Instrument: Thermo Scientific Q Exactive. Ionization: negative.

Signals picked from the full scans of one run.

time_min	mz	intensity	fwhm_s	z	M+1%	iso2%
9.98	294.993	1.5e5	30	-	-	-
9.98	105.955	3.3e4	9	-	-	-
9.99	96.939	3.0e5	4	-	-	-
9.99	97.000	2.6e5	3	-	-	-
10.01	195.906	7.2e4	33	-	-	-
10.02	114.020	5.4e4	9	-	-	-
10.02	191.104	3.5e4	25	-	-	-
10.03	111.009	3.3e5	55	-	-	-
10.04	179.038	1.7e5	23	-	-	-
10.04	475.989	4.2e4	19	-	-	-
10.06	194.030	1.7e5	56	-	-	-
10.07	186.125	3.1e4	12	-	-	-
10.08	141.071	1.7e5	5	-	-	-
10.08	78.937	8.9e4	5	-	-	-
10.08	83.001	3.7e4	4	-	-	-
10.08	105.955	3.3e4	8	-	-	-
10.08	241.961	3.1e4	4	-	-	-
10.10	140.964	1.9e5	3	-	-	-
10.10	156.998	8.2e4	3	-	-	-
10.10	442.017	6.7e4	14	-	-	-
10.11	97.000	2.6e5	12	-	-	-
10.11	252.924	5.6e4	29	-	-	-
10.11	244.084	5.1e4	22	-	-	-
10.12	141.070	1.9e5	8	-	-	-
10.12	122.985	1.5e5	28	-	-	-
10.12	83.049	4.5e4	58	-	-	-
10.12	191.104	3.8e4	28	-	-	-
10.12	121.072	2.9e4	65	-	-	-
10.12	155.063	2.9e4	66	-	-	-
10.14	378.013	8.2e4	19	-	-	-
10.14	324.083	5.5e4	19	-	-	-
10.14	399.994	5.1e4	26	-	-	-
10.14	362.039	5.0e4	22	-	-	-
10.14	234.914	3.8e4	31	-	-	-
10.14	497.971	3.4e4	18	-	-	-
10.14	387.117	3.0e4	13	-	-	-
10.15	259.022	6.4e4	8	-	-	-
10.16	156.998	8.6e4	5	-	-	-
10.18	170.047	3.0e4	21	-	-	-
10.21	402.995	1.2e5	10	-	-	-
10.23	156.998	8.7e4	2	-	-	-
10.23	240.977	3.7e4	10	-	-	-
10.23	105.955	3.0e4	12	-	-	-
10.24	96.939	2.0e5	8	-	-	-
10.24	78.937	8.3e4	7	-	-	-
10.27	156.998	9.3e4	4	-	-	-
10.29	140.964	1.7e5	5	-	-	-
10.30	115.004	4.7e4	87	-	-	-
10.32	97.000	1.7e5	5	-	-	-
10.32	105.955	3.6e4	10	-	-	-
10.35	156.999	8.6e4	6	-	-	-
10.36	96.939	1.8e5	14	-	-	-
10.37	140.963	1.9e5	6	-	-	-
10.41	136.863	3.3e4	6	-	-	-
10.42	174.108	3.4e4	25	-	-	-
10.44	652.171	4.3e4	6	-	-	-
10.47	96.939	1.3e5	12	-	-	-
10.47	78.937	5.1e4	11	-	-	-
10.47	136.863	3.5e4	8	-	-	-
10.49	156.999	8.4e4	7	-	-	-
10.50	140.964	1.8e5	4	-	-	-
10.55	156.998	7.2e4	2	-	-	-
10.56	179.038	1.8e5	16	-	-	-
10.56	333.531	5.1e4	7	-	-	-
10.57	667.064	2.8e5	10	1	22	43
10.57	97.000	1.2e5	7	-	-	-
10.57	334.026	1.1e5	10	2	23	-
10.57	83.049	4.2e4	15	-	-	-
10.58	306.067	4.6e4	11	-	-	-
10.58	105.955	4.5e4	14	-	-	-
10.59	333.029	2.4e5	10	-	-	-
10.59	134.865	9.1e4	44	-	-	-
10.59	388.541	3.1e4	9	-	-	-
10.60	134.866	6.3e4	38	-	-	-
10.60	161.082	3.3e4	184	-	-	-
10.61	132.868	1.6e5	44	-	-	-
10.61	633.127	8.1e4	12	-	-	-
10.63	141.071	1.6e5	8	-	-	-
10.63	156.999	9.1e4	9	-	-	-
10.63	177.077	3.9e4	195	-	-	-
10.64	224.803	4.0e4	30	-	-	-
10.64	105.955	3.9e4	11	-	-	-
10.64	306.040	3.8e4	16	-	-	-
10.65	79.957	5.8e4	15	-	-	-
10.66	136.863	4.1e4	14	-	-	-
10.68	141.070	1.9e5	11	-	-	-
10.68	179.038	1.7e5	9	-	-	-
10.69	481.977	4.9e4	18	-	-	-
10.70	105.017	9.5e4	182	-	-	-
10.71	97.000	1.0e5	7	-	-	-
10.76	96.939	8.9e4	6	-	-	-
10.76	423.030	7.4e4	18	-	-	-
10.76	78.981	3.9e4	15	-	-	-
10.82	97.000	9.3e4	5	-	-	-
10.86	96.939	8.3e4	8	-	-	-
10.86	78.982	3.2e4	7	-	-	-
10.87	141.071	1.7e5	7	-	-	-
10.87	156.998	8.1e4	4	-	-	-
10.89	140.963	1.9e5	4	-	-	-
10.89	96.939	9.0e4	10	-	-	-
10.90	156.998	8.8e4	3	-	-	-
10.97	140.963	1.9e5	7	-	-	-
10.97	83.001	4.4e4	35	-	-	-
10.97	154.940	3.0e4	105	-	-	-
11.05	105.955	3.4e4	7	-	-	-
11.07	156.998	8.9e4	11	-	-	-
11.07	96.939	7.5e4	14	-	-	-
11.09	535.084	1.6e5	10	2	34	-
11.09	521.983	3.5e4	30	-	-	-
11.09	442.017	3.0e4	31	-	-	-
11.11	193.026	3.9e4	13	-	-	-
11.12	140.964	1.8e5	14	-	-	-
11.13	97.000	7.3e4	8	-	-	-
11.13	104.021	5.1e4	176	-	-	-
11.16	96.939	6.6e4	4	-	-	-
11.16	97.000	5.4e4	15	-	-	-
11.17	156.998	8.8e4	4	-	-	-
11.18	141.071	1.8e5	11	-	-	-
11.18	155.064	3.1e4	18	-	-	-
11.18	121.072	2.9e4	18	-	-	-
11.20	140.963	1.7e5	9	-	-	-
11.22	193.026	2.9e4	3	-	-	-
11.26	98.974	4.0e4	8	-	-	-
11.26	145.042	3.1e4	12	-	-	-
11.27	105.955	3.4e4	4	-	-	-
11.27	217.108	3.1e4	13	-	-	-
11.28	265.057	3.9e4	30	-	-	-
11.29	227.101	1.1e5	38	1	10	-
11.32	156.999	8.6e4	9	-	-	-
11.32	105.955	3.0e4	13	-	-	-
11.37	83.001	3.7e4	9	-	-	-
11.39	141.071	1.7e5	23	-	-	-
11.39	83.049	4.3e4	19	-	-	-
11.39	155.064	3.0e4	21	-	-	-
11.40	140.962	8.1e4	4	-	-	-
11.40	181.947	3.0e4	140	-	-	-
11.44	217.108	3.2e4	6	-	-	-
11.45	273.134	3.4e4	206	-	-	-
11.46	140.963	1.1e5	4	-	-	-
11.52	140.962	9.9e4	4	-	-	-
11.53	156.998	8.6e4	3	-	-	-
11.53	97.000	5.8e4	17	-	-	-
11.55	98.974	3.6e4	15	-	-	-
11.56	96.939	5.2e4	11	-	-	-
11.61	105.955	3.1e4	17	-	-	-
11.66	156.998	8.2e4	8	-	-	-
11.70	83.050	3.4e4	13	-	-	-
11.74	140.964	1.7e5	15	-	-	-
11.84	140.963	1.5e5	13	-	-	-
11.86	141.071	1.5e5	12	-	-	-
11.86	156.998	8.9e4	5	-	-	-
11.88	179.038	1.9e5	103	-	-	-
11.89	156.998	8.5e4	6	-	-	-
11.89	105.955	3.5e4	34	-	-	-
11.90	83.001	4.2e4	43	-	-	-
11.90	83.050	3.0e4	18	-	-	-
11.94	141.070	1.7e5	14	-	-	-
11.95	96.939	4.3e4	6	-	-	-
11.95	83.001	3.8e4	6	-	-	-
11.95	83.050	3.0e4	8	-	-	-
12.01	83.050	3.1e4	6	-	-	-
12.03	155.063	3.0e4	44	-	-	-
12.06	154.940	3.0e4	43	-	-	-
12.11	98.974	3.0e4	4	-	-	-
12.15	141.071	1.7e5	4	-	-	-
12.15	156.998	8.7e4	16	-	-	-
12.16	140.963	1.7e5	9	-	-	-
12.29	156.998	9.0e4	6	-	-	-
12.30	140.963	1.8e5	4	-	-	-
12.30	83.001	4.5e4	13	-	-	-
12.30	217.108	3.1e4	7	-	-	-
12.30	154.940	3.0e4	14	-	-	-
12.35	97.000	5.1e4	10	-	-	-
12.35	83.049	4.7e4	9	-	-	-
12.35	203.092	3.6e4	244	-	-	-
12.35	121.072	3.0e4	9	-	-	-
12.36	98.974	3.4e4	3	-	-	-
12.39	140.963	1.9e5	7	-	-	-
12.39	291.145	4.0e4	162	-	-	-
12.39	115.004	3.8e4	28	-	-	-
12.40	180.923	4.4e4	170	-	-	-
12.40	105.955	3.5e4	13	-	-	-
12.43	289.129	3.2e4	188	-	-	-
12.48	96.939	5.6e4	15	-	-	-
12.50	146.966	2.8e5	131	-	-	-
12.50	218.006	8.7e4	144	-	-	-
12.50	156.998	8.5e4	5	-	-	-
12.51	97.001	5.2e4	12	-	-	-
12.51	105.955	4.0e4	7	-	-	-
12.54	141.071	2.0e5	7	-	-	-
12.54	277.129	5.4e4	343	-	-	-
12.54	314.946	3.2e4	48	-	-	-
12.58	202.029	3.3e4	40	-	-	-
12.60	141.070	2.0e5	10	-	-	-
12.60	83.049	4.2e4	51	-	-	-
12.60	121.072	3.5e4	51	-	-	-
12.63	130.061	1.2e5	7	-	-	-
12.64	140.963	2.0e5	11	-	-	-
12.64	184.098	9.0e4	9	-	-	-
12.64	102.056	5.5e4	12	-	-	-
12.64	129.077	4.4e4	3	-	-	-
12.64	99.047	3.6e4	11	-	-	-
12.64	120.987	3.2e4	4	-	-	-
12.65	220.996	3.0e4	78	-	-	-
12.68	141.071	1.9e5	2	-	-	-
12.69	299.006	4.1e4	43	-	-	-
12.69	105.955	3.8e4	4	-	-	-
12.70	282.958	8.2e4	139	-	-	-
12.73	140.963	2.0e5	4	-	-	-
12.73	223.020	1.6e5	163	-	-	-
12.73	156.999	8.8e4	17	-	-	-
12.73	204.971	6.2e4	93	-	-	-
12.74	141.070	2.0e5	3	-	-	-
12.74	246.981	5.5e4	97	-	-	-
12.75	105.955	3.5e4	14	-	-	-
12.76	260.976	8.9e4	197	-	-	-
12.76	181.009	6.8e4	115	-	-	-
12.78	132.982	3.4e4	42	-	-	-
12.79	140.963	2.0e5	4	-	-	-
12.80	143.991	6.2e4	102	-	-	-
12.82	141.071	1.9e5	11	-	-	-
12.82	161.045	1.1e5	48	-	-	-
12.83	99.006	2.6e5	155	-	-	-
12.83	174.992	2.0e5	77	-	-	-
12.83	115.004	5.8e4	26	-	-	-
12.85	120.988	3.0e4	9	-	-	-
12.86	177.040	5.4e4	14	-	-	-
12.87	191.056	7.0e4	36	-	-	-
12.89	103.004	3.2e5	17	-	-	-
12.89	143.916	1.0e5	65	-	-	-
12.89	203.056	5.5e4	17	-	-	-
12.89	179.056	3.4e4	45	-	-	-
12.90	133.014	3.4e5	15	1	5	-
12.91	189.040	5.6e4	12	-	-	-
12.92	98.972	4.2e4	11	-	-	-
12.92	240.871	3.3e4	9	-	-	-
12.94	98.025	3.1e5	2	-	-	-
12.94	111.020	2.9e5	2	-	-	-
12.94	117.056	2.5e5	2	-	-	-
12.94	116.035	2.0e5	2	-	-	-
12.94	130.051	9.7e4	2	-	-	-
12.94	100.004	8.7e4	2	-	-	-
12.94	92.034	7.9e4	2	-	-	-
12.94	90.028	7.8e4	2	-	-	-
12.94	114.020	7.7e4	264	-	-	-
12.94	124.052	7.6e4	2	-	-	-
12.94	144.067	7.2e4	2	-	-	-
12.94	118.051	6.5e4	2	-	-	-
12.94	158.082	5.7e4	2	-	-	-
12.94	175.025	5.7e4	8	-	-	-
12.94	94.972	4.6e4	6	-	-	-
12.94	255.197	2.9e4	2	-	-	-
12.95	140.963	1.8e5	6	-	-	-
12.95	163.025	3.0e4	19	-	-	-
12.95	120.987	2.9e4	51	-	-	-
12.96	99.926	1.8e5	61	-	-	-
12.96	205.035	4.1e4	16	-	-	-
12.96	272.883	4.0e4	14	-	-	-
12.98	159.939	5.0e4	12	-	-	-
12.99	158.939	2.5e5	14	-	-	-
12.99	136.892	5.6e4	13	-	-	-
12.99	98.956	3.6e4	10	-	-	-
13.00	134.895	1.8e5	14	-	-	-
13.00	160.935	8.6e4	14	-	-	-
13.00	236.953	7.1e4	16	-	-	-
13.01	195.906	2.1e5	13	1	12	-
13.01	117.929	1.1e5	14	-	-	-
13.01	196.976	5.7e4	8	-	-	-
13.01	196.902	4.0e4	9	-	-	-
13.02	129.092	7.4e4	525	-	-	-
13.02	192.911	7.2e4	13	-	-	-
13.02	115.921	5.8e4	12	-	-	-
13.02	114.934	4.7e4	14	-	-	-
13.03	294.993	1.0e5	20	-	-	-
13.03	196.895	9.8e4	12	-	-	-
13.04	111.009	2.2e5	21	1	9	-
13.04	141.071	1.4e5	2	-	-	-
13.04	140.964	1.3e5	4	-	-	-
13.04	173.009	3.5e4	22	-	-	-
13.04	293.997	3.0e4	21	-	-	-
13.05	194.030	1.1e5	19	-	-	-
13.05	96.939	7.4e4	4	-	-	-
13.05	505.988	6.9e4	20	-	-	-
13.06	97.000	8.7e4	7	-	-	-
13.06	78.981	3.2e4	27	-	-	-
13.08	176.936	9.2e4	26	-	-	-
13.09	96.939	9.3e4	12	-	-	-
13.09	78.936	3.4e4	12	-	-	-
13.10	194.946	2.0e5	25	-	-	-
13.10	98.974	6.0e4	32	-	-	-
13.11	380.869	3.0e4	36	-	-	-
13.12	174.947	3.1e5	32	-	-	-
13.13	156.998	1.2e5	25	-	-	-
13.13	198.918	3.8e4	32	-	-	-
13.14	159.965	7.0e4	24	-	-	-
13.14	314.905	3.9e4	26	-	-	-
13.14	336.887	3.9e4	26	-	-	-
13.19	141.071	1.3e5	6	-	-	-
13.19	185.155	3.7e4	378	-	-	-
13.21	140.964	1.3e5	7	-	-	-
13.21	96.939	8.0e4	12	-	-	-
13.26	155.063	4.1e4	54	-	-	-
13.33	154.940	4.1e4	32	-	-	-
13.35	179.038	2.3e5	65	-	-	-
13.36	157.123	2.0e5	525	-	-	-
13.36	140.963	1.5e5	14	-	-	-
13.36	156.999	1.4e5	11	-	-	-
13.38	96.939	5.6e4	8	-	-	-
13.39	141.071	1.5e5	8	-	-	-
13.39	97.000	6.8e4	5	-	-	-
13.39	115.004	3.0e4	3	-	-	-
13.39	105.955	3.0e4	18	-	-	-
13.41	156.998	1.2e5	4	-	-	-
13.43	140.964	1.3e5	3	-	-	-
13.43	154.941	3.6e4	5	-	-	-
13.43	83.001	3.2e4	5	-	-	-
13.53	141.070	1.5e5	10	-	-	-
13.53	155.064	4.1e4	15	-	-	-
13.60	179.038	2.1e5	6	-	-	-
13.62	141.071	1.4e5	7	-	-	-
13.63	97.000	5.1e4	7	-	-	-
13.63	193.026	3.8e4	15	-	-	-
13.71	83.049	3.3e4	13	-	-	-
13.72	96.939	5.3e4	14	-	-	-
13.73	140.963	1.5e5	13	-	-	-
13.73	115.077	1.5e5	528	-	-	-
13.73	154.940	4.2e4	13	-	-	-
13.73	83.001	3.8e4	19	-	-	-
13.81	155.063	3.6e4	14	-	-	-
13.81	115.004	3.0e4	20	-	-	-
13.93	141.070	1.5e5	10	-	-	-
13.93	97.000	5.0e4	19	-	-	-
13.93	155.064	4.2e4	16	-	-	-
13.93	83.049	3.7e4	15	-	-	-
14.00	156.998	1.3e5	43	-	-	-
14.03	193.026	3.3e4	15	-	-	-
14.04	141.071	1.4e5	4	-	-	-
14.06	140.963	1.5e5	7	-	-	-
14.06	96.939	4.6e4	9	-	-	-
14.06	154.940	4.3e4	9	-	-	-
14.06	83.001	3.6e4	6	-	-	-
14.06	97.001	3.1e4	6	-	-	-
14.06	155.064	2.9e4	6	-	-	-
14.16	98.974	3.1e4	6	-	-	-
14.17	140.963	1.5e5	3	-	-	-
14.17	96.939	4.4e4	4	-	-	-
14.17	154.940	4.3e4	4	-	-	-
14.19	171.139	1.2e5	413	-	-	-
14.20	141.070	1.5e5	5	-	-	-
14.26	140.963	1.5e5	5	-	-	-
14.26	83.001	3.6e4	10	-	-	-
14.30	143.108	1.6e5	526	-	-	-
14.30	83.049	3.0e4	4	-	-	-
14.37	199.170	1.3e5	165	-	-	-
14.37	101.061	9.7e4	125	-	-	-
14.37	198.954	7.4e4	175	-	-	-
14.37	155.064	4.2e4	13	-	-	-
14.40	141.071	1.5e5	6	-	-	-
14.40	97.000	4.2e4	9	-	-	-
14.45	97.000	4.1e4	4	-	-	-
14.46	141.071	1.5e5	5	-	-	-
14.47	176.984	4.3e4	78	-	-	-
14.48	140.964	1.5e5	9	-	-	-
14.49	96.939	3.9e4	10	-	-	-
14.53	140.963	1.4e5	3	-	-	-
14.56	155.064	4.2e4	9	-	-	-
14.56	97.000	3.9e4	9	-	-	-
14.56	83.001	3.4e4	4	-	-	-
14.58	154.940	4.2e4	26	-	-	-
14.60	141.071	1.5e5	7	-	-	-
14.63	140.963	1.5e5	8	-	-	-
14.63	83.001	3.6e4	19	-	-	-
14.64	96.939	3.9e4	31	-	-	-
14.70	140.963	1.5e5	7	-	-	-
14.77	141.070	1.5e5	13	-	-	-
14.79	140.964	1.5e5	6	-	-	-
14.80	94.951	3.1e4	30	-	-	-
14.81	156.998	1.4e5	67	-	-	-
14.88	155.064	3.7e4	10	-	-	-
14.90	83.001	3.6e4	13	-	-	-
14.90	94.951	3.1e4	16	-	-	-
14.97	204.971	5.7e4	89	-	-	-
14.99	141.071	1.4e5	13	-	-	-
15.01	140.964	1.5e5	7	-	-	-
15.01	154.940	4.3e4	11	-	-	-
15.04	155.063	4.2e4	10	-	-	-
15.05	141.070	1.5e5	7	-	-	-
15.14	280.957	4.1e4	125	-	-	-
15.14	340.924	3.3e4	93	-	-	-
15.15	141.071	1.5e5	8	-	-	-
15.16	155.064	3.7e4	7	-	-	-
15.16	97.001	3.3e4	4	-	-	-
15.18	154.940	4.1e4	15	-	-	-
15.18	276.932	3.2e4	123	-	-	-
15.18	94.951	3.0e4	16	-	-	-
15.19	140.963	1.5e5	8	-	-	-
15.23	141.070	1.5e5	5	-	-	-
15.24	96.939	4.1e4	14	-	-	-
15.24	83.001	3.7e4	15	-	-	-
15.27	115.004	3.5e4	14	-	-	-
